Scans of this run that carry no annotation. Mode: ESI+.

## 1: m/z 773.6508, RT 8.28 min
<mzs>184.0730 599.5061 604.5365 614.6146 632.6300 704.5819 709.5336 745.5972 755.6393 773.6464</mzs>
<intensities>10 11 35 13 68 36 45 58 11 100</intensities>

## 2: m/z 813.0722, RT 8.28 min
<mzs>184.0730 264.2686 282.2790 614.6224 632.6326 650.6435 773.6511 776.6476 794.6853</mzs>
<intensities>2 23 2 13 45 6 2 9 100</intensities>

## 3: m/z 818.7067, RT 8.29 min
<mzs>184.0733 185.0761 186.0775 264.2680 614.6225 632.6316 760.5799 794.6835 812.6884 818.7044</mzs>
<intensities>16 6 4 5 3 8 3 15 5 100</intensities>

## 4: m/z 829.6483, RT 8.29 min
<mzs>184.0731 185.0770 186.0778 760.5844 794.6775 811.6794 817.6998 818.6360 818.7059</mzs>
<intensities>22 7 4 2 4 5 3 3 100</intensities>

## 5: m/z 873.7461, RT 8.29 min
<mzs>184.0733 815.6966 818.7169 841.7147 873.7529</mzs>
<intensities>34 91 4 100 33</intensities>

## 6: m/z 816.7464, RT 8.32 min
<mzs>184.0725 185.0751 651.6418 758.5656 798.6904 814.1191</mzs>
<intensities>100 28 2 3 14 9</intensities>

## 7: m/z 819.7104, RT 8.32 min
<mzs>184.0726 185.0755 186.0767 761.5815 798.6926 816.7015</mzs>
<intensities>100 23 7 6 6 100</intensities>

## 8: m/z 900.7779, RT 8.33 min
<mzs>184.0726 573.4841 601.5157 603.4588 603.5279 629.4731 816.6953 818.7066 819.6951 900.7864</mzs>
<intensities>7 6 11 7 5 10 13 4 100 74</intensities>

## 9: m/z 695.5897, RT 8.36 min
<mzs>59.0636 395.3159 397.3316 407.3140 580.5343 587.4988 659.5190 675.5685 692.5783 695.5811</mzs>
<intensities>22 3 2 3 2 3 33 3 22 100</intensities>

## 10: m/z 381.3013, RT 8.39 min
<mzs>71.0516 237.2212 285.2791 313.2724 341.3038 381.2986</mzs>
<intensities>4 4 2 24 95 100</intensities>

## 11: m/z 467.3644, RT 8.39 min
<mzs>155.1076 237.2169 265.2582 313.2723 313.2843 341.3054 381.2993 409.0605 409.3312 467.3580</mzs>
<intensities>2 4 6 11 6 52 100 3 83 3</intensities>

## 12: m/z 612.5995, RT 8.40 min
<mzs>264.2678 313.2743 549.4825 579.5317 597.4822 612.6017</mzs>
<intensities>29 3 21 100 2 42</intensities>

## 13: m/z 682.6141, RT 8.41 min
<mzs>381.3000 382.3027 383.3081 409.3306 410.3335 411.3369 547.4694 575.5013 577.5084 680.5774</mzs>
<intensities>95 51 56 100 48 40 21 97 78 29</intensities>

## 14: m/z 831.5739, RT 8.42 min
<mzs>184.0729 185.0757 186.0767 382.3024 383.3072 409.3290 577.5114 682.5872 754.5917 831.5731</mzs>
<intensities>98 25 9 8 9 39 29 61 100 30</intensities>

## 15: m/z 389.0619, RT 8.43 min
<mzs>116.9686 134.9784 152.9884 195.0360 339.2899 371.0527 389.0648</mzs>
<intensities>14 2 2 100 11 24 7</intensities>

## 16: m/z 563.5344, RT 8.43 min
<mzs>195.0360 217.0175 371.0461 411.0430 411.3917 411.4079 563.5361</mzs>
<intensities>20 100 10 15 2 3 32</intensities>

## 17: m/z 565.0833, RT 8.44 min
<mzs>195.0352 217.0169 268.9480 310.9948 329.0061 353.0419 371.0533 411.0466 563.5374 565.0797</mzs>
<intensities>28 11 3 5 12 2 100 3 9 7</intensities>

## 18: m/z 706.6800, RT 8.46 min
<mzs>59.0641 407.3142 409.3300 435.3447 573.4839 575.5013 597.4826 601.5128 685.5344 706.6757</mzs>
<intensities>10 4 11 12 12 4 4 4 100 86</intensities>

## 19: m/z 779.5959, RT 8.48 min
<mzs>339.2895 341.3050 365.3065 367.3187 630.6187 631.5632 648.6282 649.5765 666.5992 779.5959</mzs>
<intensities>22 17 14 21 31 91 7 7 39 100</intensities>

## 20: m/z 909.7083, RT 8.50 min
<mzs>668.6262 729.5587 761.5906 792.6201 793.6111 811.6214 844.6655 851.6933 869.6755 909.7119</mzs>
<intensities>2 5 2 7 21 4 2 30 97 100</intensities>

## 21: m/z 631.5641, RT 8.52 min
<mzs>262.2525 263.2555 264.2679 265.2712 280.2635 407.3160 429.3717 575.5013 601.6097 613.6077</mzs>
<intensities>41 28 13 10 6 5 6 100 4 19</intensities>

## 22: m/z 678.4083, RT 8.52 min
<mzs>262.2525 263.2559 264.2681 265.2712 280.2608 281.2691 575.5024 613.6091 631.5612 631.6190</mzs>
<intensities>26 18 7 5 3 3 17 9 16 100</intensities>

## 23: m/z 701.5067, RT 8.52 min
<mzs>262.2519 263.2555 264.2712 280.2628 281.2670 575.5039 613.6094 631.5678 631.6183 701.5073</mzs>
<intensities>14 9 6 5 4 16 6 22 100 46</intensities>

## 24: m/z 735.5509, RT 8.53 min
<mzs>184.0732 383.3143 409.3316 457.3301 625.5150 631.6140 701.5082 713.5717 730.5937 735.5569</mzs>
<intensities>5 11 19 11 14 5 9 8 100 73</intensities>

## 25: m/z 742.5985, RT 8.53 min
<mzs>184.0731 397.3296 409.3310 457.3337 623.5001 625.5238 730.5942 735.5500 735.6252 742.5938</mzs>
<intensities>5 31 7 5 6 8 55 86 13 100</intensities>

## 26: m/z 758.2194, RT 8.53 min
<mzs>281.0502 299.0604 341.0170 355.0690 429.0869 503.1047 730.5932 735.5494 742.5930 758.2172</mzs>
<intensities>11 5 5 5 8 12 5 7 16 100</intensities>

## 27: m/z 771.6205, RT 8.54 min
<mzs>281.0514 299.0615 359.0288 415.0360 429.0886 503.1073 742.5963 758.2180 758.5701 771.6178</mzs>
<intensities>9 14 7 9 10 16 6 100 14 26</intensities>

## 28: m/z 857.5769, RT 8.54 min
<mzs>195.0361 299.0631 359.0268 415.0370 429.0871 503.1065 686.5341 758.2167 758.5640 771.6226</mzs>
<intensities>22 10 6 5 10 11 5 100 15 40</intensities>

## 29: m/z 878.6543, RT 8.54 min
<mzs>195.0361 549.4856 737.6411 758.2182 758.5635 771.5367 771.6154 843.7000 857.5838 857.6817</mzs>
<intensities>16 14 46 93 14 20 45 12 16 100</intensities>

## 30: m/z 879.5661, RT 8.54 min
<mzs>549.4852 577.5148 587.4628 685.5309 737.6445 738.6440 758.2202 771.6041 857.6747 879.5595</mzs>
<intensities>25 17 17 100 74 30 55 18 65 35</intensities>

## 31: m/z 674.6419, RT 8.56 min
<mzs>262.2504 264.2663 601.5164 647.5188 647.6317 656.6294 674.6413</mzs>
<intensities>7 3 100 25 7 19 5</intensities>

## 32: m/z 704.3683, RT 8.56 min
<mzs>337.2713 395.3499 601.5169 647.5229 656.6295 657.5781 674.5348 674.6506 675.5865 692.6132</mzs>
<intensities>19 28 81 14 28 67 100 10 10 41</intensities>

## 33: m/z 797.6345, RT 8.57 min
<mzs>409.3289 435.3463 437.3621 623.5015 711.5522 739.5775 747.5505 747.6196 756.6090 797.6420</mzs>
<intensities>6 15 7 7 17 7 8 49 100 40</intensities>

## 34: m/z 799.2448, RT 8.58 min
<mzs>217.0171 411.0454 435.3465 605.0711 711.5493 747.6194 756.5513 756.6059 797.6213 799.2418</mzs>
<intensities>50 71 15 24 14 41 11 94 100 25</intensities>

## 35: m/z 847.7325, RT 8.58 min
<mzs>217.0178 411.0453 605.0722 711.5537 747.6176 756.6089 797.5704 797.6419 799.1003 799.2448</mzs>
<intensities>62 100 28 13 51 83 13 59 18 28</intensities>

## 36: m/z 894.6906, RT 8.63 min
<mzs>184.0724 405.2960 407.3145 409.3293 411.3438 433.3284 573.4836 601.5145 706.5930 894.6906</mzs>
<intensities>9 3 7 6 4 4 3 16 24 100</intensities>

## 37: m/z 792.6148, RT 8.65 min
<mzs>184.0730 651.5328 760.5814</mzs>
<intensities>14 26 100</intensities>

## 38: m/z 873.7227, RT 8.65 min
<mzs>59.0640 184.0729 575.5016 576.5076 600.5071 651.5309 760.5809 792.5536 815.6904 873.7203</mzs>
<intensities>3 3 2 3 2 22 26 42 1 100</intensities>

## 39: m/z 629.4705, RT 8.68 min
<mzs>250.2523 252.2685 264.2684 282.2796 293.2104 354.3708 588.5992 600.6050 618.6166 629.4721</mzs>
<intensities>4 9 94 13 4 3 3 13 100 25</intensities>

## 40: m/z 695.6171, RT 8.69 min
<mzs>264.2691 397.3297 398.3343 407.3147 408.3181 421.3299 422.3339 576.5046 590.5201 618.6166</mzs>
<intensities>36 50 64 20 30 42 65 100 54 67</intensities>

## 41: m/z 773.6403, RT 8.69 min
<mzs>397.3306 398.3345 408.3190 421.3295 422.3347 576.5038 590.5201 695.5969 695.6809 773.6311</mzs>
<intensities>16 19 8 14 21 43 21 100 17 86</intensities>

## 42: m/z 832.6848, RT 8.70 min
<mzs>184.0726 549.4857 561.4472 575.5006 773.6347 797.6602 815.6722 825.5859 825.6920 832.6882</mzs>
<intensities>11 3 3 5 5 5 5 3 65 100</intensities>

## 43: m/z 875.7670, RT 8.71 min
<mzs>59.0631 575.5007 576.5040 578.5168 601.5153 602.5209 825.6860 832.5805 832.6840 840.7133</mzs>
<intensities>6 11 9 8 8 10 15 46 100 7</intensities>

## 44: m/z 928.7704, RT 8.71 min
<mzs>293.2103 575.5008 601.5170 629.4743 631.4894 832.6870 875.7344 893.7200 911.7309 928.7596</mzs>
<intensities>6 4 21 33 26 3 39 6 8 100</intensities>

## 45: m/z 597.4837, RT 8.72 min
<mzs>523.4678 575.4972 597.4851</mzs>
<intensities>29 100 67</intensities>

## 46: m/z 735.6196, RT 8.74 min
<mzs>59.0634 184.0732 383.3150 551.4976 601.5107 644.6267 662.5338 697.6042 699.5459 699.6133</mzs>
<intensities>4 12 8 6 3 4 81 98 100 34</intensities>

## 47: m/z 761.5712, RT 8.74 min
<mzs>184.0725 185.0759 411.3449 662.5393 697.6010 699.5478 699.6096 735.5736 759.1648 761.5724</mzs>
<intensities>9 1 1 7 12 7 3 10 1 100</intensities>

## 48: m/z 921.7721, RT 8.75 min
<mzs>601.5174 629.4750 631.4856 761.5737 876.7177 893.7214 911.7291 921.7740</mzs>
<intensities>3 5 3 15 5 3 100 74</intensities>

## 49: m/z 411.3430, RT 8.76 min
<mzs>217.0174 239.2382 383.3157 411.3452</mzs>
<intensities>55 4 100 46</intensities>

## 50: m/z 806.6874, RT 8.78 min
<mzs>184.0725 411.3458 455.3167 533.4174 547.4668 575.4988 651.5304 756.6118 797.6476 806.6816</mzs>
<intensities>50 35 7 7 6 7 12 100 41 38</intensities>

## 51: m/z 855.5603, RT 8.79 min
<mzs>184.0725 547.4732 587.4611 661.5325 756.6116 783.5705 806.5644 823.7192 841.6832 855.5704</mzs>
<intensities>7 6 6 11 12 6 47 7 100 11</intensities>

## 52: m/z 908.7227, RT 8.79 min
<mzs>551.4991 589.4826 739.6595 806.5629 841.6864 845.7211 855.6790 880.6800 880.7501 908.7174</mzs>
<intensities>15 23 8 12 22 9 10 21 65 100</intensities>

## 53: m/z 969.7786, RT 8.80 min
<mzs>184.0733 551.4979 589.4771 806.5639 841.6888 880.6782 880.7480 891.7051 908.7112 969.7803</mzs>
<intensities>6 5 14 9 13 10 35 8 100 98</intensities>

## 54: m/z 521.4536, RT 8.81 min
<mzs>165.0906 177.0885 191.1050 197.0804 205.1203 265.2509 371.0520 409.3279 429.3709 521.4528</mzs>
<intensities>16 3 3 3 4 4 7 100 100 38</intensities>

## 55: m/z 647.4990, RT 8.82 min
<mzs>313.2744 341.3044 369.3347 549.4880 573.4857 607.5647 630.4760 630.5952 642.5997 647.5002</mzs>
<intensities>2 13 4 4 62 44 2 2 7 100</intensities>

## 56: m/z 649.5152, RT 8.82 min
<mzs>263.2362 341.3041 549.4894 573.4819 607.5624 630.5909 631.6104 642.5917 647.5023 649.5157</mzs>
<intensities>1 2 1 13 8 1 1 1 30 100</intensities>

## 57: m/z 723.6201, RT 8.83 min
<mzs>59.0636 409.3303 411.3466 435.3458 437.3607 547.4725 575.4993 603.5318 708.6097 723.6213</mzs>
<intensities>29 40 12 14 13 3 32 21 11 100</intensities>

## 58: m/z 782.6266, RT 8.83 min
<mzs>184.0723 197.0805 437.3596 695.5392 709.5523 723.6224 727.5641</mzs>
<intensities>36 18 4 4 5 3 100</intensities>

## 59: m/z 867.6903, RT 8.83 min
<mzs>184.0731 437.3575 573.4818 587.4614 613.4793 709.5480 727.5610 782.5663 867.7021</mzs>
<intensities>18 4 4 3 3 2 27 100 37</intensities>

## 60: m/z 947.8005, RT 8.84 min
<mzs>59.0631 184.0740 573.4845 587.4634 611.4702 613.4832 727.5656 782.5637 867.7036 947.7943</mzs>
<intensities>4 3 8 4 2 7 15 73 43 100</intensities>

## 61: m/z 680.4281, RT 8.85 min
<mzs>339.2891 341.3042 367.3226 369.3363 575.4993 577.5175 607.4825 607.5620 633.5799 668.6110</mzs>
<intensities>10 5 7 12 4 100 4 31 43 15</intensities>

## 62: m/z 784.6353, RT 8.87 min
<mzs>184.0726 437.3618 523.4705 597.4860 599.5017 732.6146 749.5439 749.6365 767.6158 784.6364</mzs>
<intensities>21 4 4 3 4 5 15 100 6 55</intensities>

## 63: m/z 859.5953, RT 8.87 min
<mzs>184.0728 195.0349 785.6015 842.6896 843.7277</mzs>
<intensities>22 4 4 2 100</intensities>

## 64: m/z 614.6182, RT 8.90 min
<mzs>264.2682 293.2131 599.5005 605.4722 605.5420 614.6210</mzs>
<intensities>28 7 100 36 10 36</intensities>

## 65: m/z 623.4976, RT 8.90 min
<mzs>264.2687 293.2111 337.2752 599.4980 605.4736 605.5095 605.5376 614.4834 614.6224 623.5015</mzs>
<intensities>52 4 7 100 23 2 10 11 44 84</intensities>

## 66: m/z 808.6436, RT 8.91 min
<mzs>184.0734 411.3479 437.3625 457.3295 535.4354 563.4642 625.5173 653.5506 741.5997 758.5687</mzs>
<intensities>30 8 4 5 4 3 3 7 5 100</intensities>

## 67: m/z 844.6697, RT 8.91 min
<mzs>184.0733 185.0760 195.0359 535.4316 549.4883 577.5149 758.5715 786.5974 808.5812 827.7068</mzs>
<intensities>51 5 42 4 4 4 47 19 100 6</intensities>

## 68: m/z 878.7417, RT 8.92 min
<mzs>293.2108 551.5007 597.4819 599.4993 605.4749 843.7141 844.7195 853.7251 861.7142 878.7468</mzs>
<intensities>5 11 3 2 32 3 19 63 5 100</intensities>

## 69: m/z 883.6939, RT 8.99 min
<mzs>197.0794 597.4834 729.5595 793.6070 879.7552 883.6926</mzs>
<intensities>2 2 4 16 100 79</intensities>

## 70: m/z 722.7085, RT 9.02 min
<mzs>423.3450 425.3596 449.3597 575.4993 577.5126 589.5148 603.5316 696.6110 701.5660 722.7003</mzs>
<intensities>100 45 32 35 18 29 46 33 69 84</intensities>

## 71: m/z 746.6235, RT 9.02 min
<mzs>423.3455 425.3607 575.4997 589.5214 600.5062 603.5283 722.6253 722.7146 737.6377 746.6199</mzs>
<intensities>36 30 15 14 14 26 76 25 45 100</intensities>

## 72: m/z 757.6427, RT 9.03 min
<mzs>425.3622 575.5000 601.5131 603.5270 722.6249 722.7043 737.6368 746.5853 746.6260 757.6450</mzs>
<intensities>40 26 32 32 75 22 45 52 100 80</intensities>

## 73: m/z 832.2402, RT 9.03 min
<mzs>184.0735 355.0698 463.3751 573.4837 599.5060 652.5356 760.5857 760.6406 793.6057 832.2369</mzs>
<intensities>6 6 11 14 9 20 100 53 94 27</intensities>

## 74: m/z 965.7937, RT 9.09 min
<mzs>575.5038 589.4824 613.4792 615.4977 869.7206 886.7473 930.7614 943.7499</mzs>
<intensities>2 2 2 3 3 11 3 100</intensities>

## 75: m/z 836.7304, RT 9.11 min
<mzs>523.4700 537.4467 549.4848 563.4647 565.4795 577.5152 591.4946 786.6284 819.7014 836.7240</mzs>
<intensities>9 3 15 36 16 8 16 26 9 100</intensities>

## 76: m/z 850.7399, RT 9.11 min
<mzs>523.4689 549.4858 551.5015 563.4634 565.4800 577.5145 591.4969 623.5012 836.7285 850.7448</mzs>
<intensities>12 23 12 52 19 40 22 9 100 88</intensities>

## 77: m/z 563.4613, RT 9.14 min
<mzs>217.0173 239.2336 411.0443 411.3453 551.5001 551.6318 563.4677</mzs>
<intensities>3 2 2 18 100 2 14</intensities>

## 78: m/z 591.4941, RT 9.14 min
<mzs>217.0162 411.3428 551.4987 551.6365 563.4845 591.4937</mzs>
<intensities>2 18 100 2 56 64</intensities>

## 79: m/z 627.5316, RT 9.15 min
<mzs>263.2321 335.2654 411.3456 551.5036 551.6373 563.4872 591.4352 591.4952 627.5308</mzs>
<intensities>2 1 7 48 2 28 1 60 100</intensities>

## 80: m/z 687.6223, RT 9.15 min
<mzs>385.3205 412.3492 413.3537 414.3546 551.5002 554.5104 582.5406 591.4941 627.5311 687.6220</mzs>
<intensities>12 13 20 13 23 12 18 31 100 85</intensities>

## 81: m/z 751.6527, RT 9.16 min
<mzs>59.0633 451.3774 475.3766 561.4871 575.5018 578.5193 725.6401 748.5296 748.6383 751.6520</mzs>
<intensities>24 2 2 2 7 5 6 4 24 100</intensities>

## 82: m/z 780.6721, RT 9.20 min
<mzs>437.3605 463.3780 523.4717 549.4879 551.4984 575.5002 577.5165 603.5340 777.6661 780.6703</mzs>
<intensities>16 19 13 16 27 23 39 17 100 64</intensities>

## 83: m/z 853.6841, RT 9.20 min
<mzs>523.4701 549.4868 551.5016 552.5076 575.5004 577.5165 603.5328 777.6689 780.5468 780.6714</mzs>
<intensities>16 13 39 12 15 47 11 64 100 49</intensities>

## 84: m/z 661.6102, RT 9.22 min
<mzs>135.1189 264.2682 265.2692 282.2742 282.2959 292.2824 292.2990 396.4172 643.6466 661.6191</mzs>
<intensities>1 28 14 3 2 3 6 1 6 100</intensities>

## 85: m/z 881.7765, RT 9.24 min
<mzs>549.4860 551.4976 575.5015 577.5175 593.5016 599.5015 831.7390 849.7460 866.6873 866.7674</mzs>
<intensities>85 20 100 84 26 39 37 24 29 85</intensities>

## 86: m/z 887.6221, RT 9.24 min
<mzs>575.5006 576.5045 589.4798 590.4845 599.5007 613.4840 614.4822 852.7123 870.7228 881.7576</mzs>
<intensities>11 11 4 6 8 6 13 13 14 100</intensities>

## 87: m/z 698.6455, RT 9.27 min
<mzs>383.3152 397.3285 411.3450 425.3605 537.4868 551.4998 565.5182 579.5312 593.5491 601.5164</mzs>
<intensities>4 4 6 24 3 10 6 2 5 100</intensities>

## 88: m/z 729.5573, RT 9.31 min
<mzs>264.2673 309.1817 523.4713 523.5072 580.5358 599.4966 660.6331 660.6647 678.5743 678.6755</mzs>
<intensities>44 7 97 7 6 6 7 100 10 17</intensities>

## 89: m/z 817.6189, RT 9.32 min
<mzs>184.0725 576.5026 652.5300 759.5659 767.6102 793.6246 803.6825 817.6221</mzs>
<intensities>3 2 1 2 4 53 35 100</intensities>

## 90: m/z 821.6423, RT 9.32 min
<mzs>183.0644 184.0719 225.1120 576.4990 779.5940 793.6246 803.6802 817.6237 817.7027 821.6445</mzs>
<intensities>4 2 3 2 4 28 16 100 11 81</intensities>

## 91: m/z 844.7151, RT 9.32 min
<mzs>183.0642 184.0723 577.5255 761.5814 786.5963 793.6224 803.6691 817.6204 817.7074 821.6456</mzs>
<intensities>4 5 4 3 9 18 9 68 4 100</intensities>

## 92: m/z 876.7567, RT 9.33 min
<mzs>563.4973 575.4994 577.5096 579.5061 603.5037 817.6226 821.6435 844.6694 859.7363 876.7659</mzs>
<intensities>9 11 14 6 19 12 15 74 7 100</intensities>

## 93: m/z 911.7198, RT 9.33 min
<mzs>575.4965 576.5057 577.5167 591.4928 616.4982 617.5104 619.5254 873.7422 890.7758 911.7295</mzs>
<intensities>20 11 42 31 7 47 8 9 58 100</intensities>

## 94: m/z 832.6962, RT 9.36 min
<mzs>491.4096 549.4864 573.4860 575.5008 577.5177 601.5170 603.5341 788.6729 800.6726 832.7053</mzs>
<intensities>7 9 10 41 26 7 9 20 50 100</intensities>

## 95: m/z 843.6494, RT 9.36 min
<mzs>517.4216 519.4414 541.4224 551.5015 565.4803 567.4403 573.4863 821.6696 838.6904 843.6530</mzs>
<intensities>5 10 5 8 18 3 9 6 57 100</intensities>

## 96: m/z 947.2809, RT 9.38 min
<mzs>599.5032 601.5177 603.5317 613.4787 615.4960 617.5114 879.7462 897.7466 914.7736 947.2832</mzs>
<intensities>17 52 19 9 78 59 9 32 100 11</intensities>

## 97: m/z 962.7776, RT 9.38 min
<mzs>601.5157 603.5320 615.4985 617.5084 897.7496 914.7708 946.7635 946.8187 947.7590 962.7692</mzs>
<intensities>16 5 13 14 6 24 10 5 5 100</intensities>

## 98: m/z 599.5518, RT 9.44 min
<mzs>149.1316 163.1471 177.1635 197.0804 203.1792 535.3782 573.4265 591.4406 591.4973 599.5523</mzs>
<intensities>3 2 2 11 2 8 3 35 53 100</intensities>

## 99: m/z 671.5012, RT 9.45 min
<mzs>197.0804 237.1128 571.4099 585.4317 599.5076 599.5558 603.4377 603.5319 639.4778 671.5014</mzs>
<intensities>26 2 1 1 1 1 11 48 2 100</intensities>

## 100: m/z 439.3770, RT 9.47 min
<mzs>57.0736 197.0804 237.1091 299.1639 353.2475 367.2214 381.2439 399.2511 421.2678 439.3783</mzs>
<intensities>3 32 3 3 3 4 10 40 3 100</intensities>

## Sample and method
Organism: Rattus norvegicus
Study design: Rats received bilateral rotator cuff tears of the supraspinatus muscle. Muscle lipidomes were profiled at 0, 10, 30 and 60 days after surgery to follow changes over time.
Preparation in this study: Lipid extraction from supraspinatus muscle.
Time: 60 days after surgery
Setting: right shoulder
Material: supraspinatus muscle
Health: rotator cuff tear
Title: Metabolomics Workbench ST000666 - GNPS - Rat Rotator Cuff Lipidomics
